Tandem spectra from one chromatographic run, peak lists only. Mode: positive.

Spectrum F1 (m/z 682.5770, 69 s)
210.170 999
211.133 124
227.880 74
228.158 422
455.382 150
456.289 78
457.213 52
472.861 107
487.992 47
528.304 41
554.854 44
555.265 377
619.303 64
637.707 79
638.553 52
654.242 99
664.711 46
666.230 65
679.553 45

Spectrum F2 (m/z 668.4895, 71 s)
196.106 398
210.144 999
211.164 151
214.104 146
228.188 397
441.232 230
458.072 107
520.006 84
540.885 160
541.221 314
542.287 104
555.307 129
593.840 156
614.209 75
620.932 78
621.840 74
623.760 125
640.302 349
644.866 98
647.588 84
652.296 73
663.820 161

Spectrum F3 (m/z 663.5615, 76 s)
305.022 81
374.901 54
433.960 61
492.373 89
495.189 124
496.333 66
497.241 67
517.116 91
528.178 54
550.278 144
551.261 916
552.349 364
553.153 176
574.241 101
591.011 86
604.022 94
605.074 77
607.329 999
608.331 260
635.085 55
645.364 69
651.964 76

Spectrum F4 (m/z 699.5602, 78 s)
437.410 49
680.885 40
682.013 186
682.357 999
682.940 87
683.319 702

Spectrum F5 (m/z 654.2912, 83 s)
196.081 917
210.117 999
211.209 424
214.046 899
399.240 311
407.803 421
442.397 349
473.116 449
527.226 552
528.388 336
541.178 438
543.170 372
590.057 310
599.286 337
609.939 480
617.967 819
627.053 424
634.914 465
636.116 553
636.930 782
643.869 671
644.279 324

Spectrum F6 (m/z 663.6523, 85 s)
335.096 86
350.107 78
439.184 66
453.874 59
462.992 58
495.265 175
496.268 90
502.115 59
551.265 511
552.320 438
561.959 51
579.210 56
586.850 73
600.041 86
600.926 74
607.304 999
608.286 332
609.559 71
614.459 60
641.337 126
643.866 61
647.553 64

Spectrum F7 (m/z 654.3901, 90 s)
196.063 774
210.088 683
214.108 657
322.193 486
399.053 619
421.334 515
458.985 556
528.084 904
542.054 618
553.022 535
561.179 835
567.991 750
583.272 469
606.924 439
608.675 780
610.055 503
626.194 637
627.246 439
636.336 563
637.011 999
637.681 496
638.057 568

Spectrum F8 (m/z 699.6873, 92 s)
578.928 69
611.772 45
665.647 48
674.991 43
680.703 63
682.332 999
683.029 118
683.294 323
684.315 102

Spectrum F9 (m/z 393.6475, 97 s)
139.046 189
190.115 255
211.095 303
225.039 455
251.178 231
255.834 155
267.093 468
267.231 224
268.192 999
269.091 725
278.960 389
291.057 169
293.053 187
309.169 493
311.178 163
335.072 753
349.272 183
367.900 170
374.271 186
376.293 784
377.352 636
389.775 221

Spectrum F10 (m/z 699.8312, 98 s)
307.141 50
334.119 44
493.835 57
625.909 43
640.839 62
682.376 999
683.047 144
683.373 224
684.262 122
696.679 49

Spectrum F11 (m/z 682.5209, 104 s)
200.030 80
210.139 999
211.050 116
228.124 417
229.103 69
324.116 88
357.897 61
369.991 65
455.048 176
455.296 140
456.310 121
472.430 63
473.234 108
555.276 335
556.224 151
581.586 49
584.241 88
599.522 49
654.351 106
655.360 78
665.151 51
673.334 76

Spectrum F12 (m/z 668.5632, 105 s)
196.087 149
200.121 144
210.150 999
211.107 254
214.150 216
228.020 286
229.142 145
258.868 122
346.202 133
441.191 135
459.975 125
541.222 168
574.992 205
599.024 174
620.684 121
623.027 204
623.995 160
640.208 322
640.964 135
644.812 188
650.211 333
651.233 274

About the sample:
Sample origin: Fungi
Instrument: amaZon X
Preparation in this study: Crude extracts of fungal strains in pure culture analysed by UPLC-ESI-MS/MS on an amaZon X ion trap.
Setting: root endosphere isolate
Method: UPLC-ESI-MS/MS, amaZon X
Material: crude extract of pure fungal culture
Study: Metabolomics-based chemotaxonomy of root endophytic fungi - UPLC-ESI-MS/MS dataset
Keywords: Endophytes, Fungi
Repository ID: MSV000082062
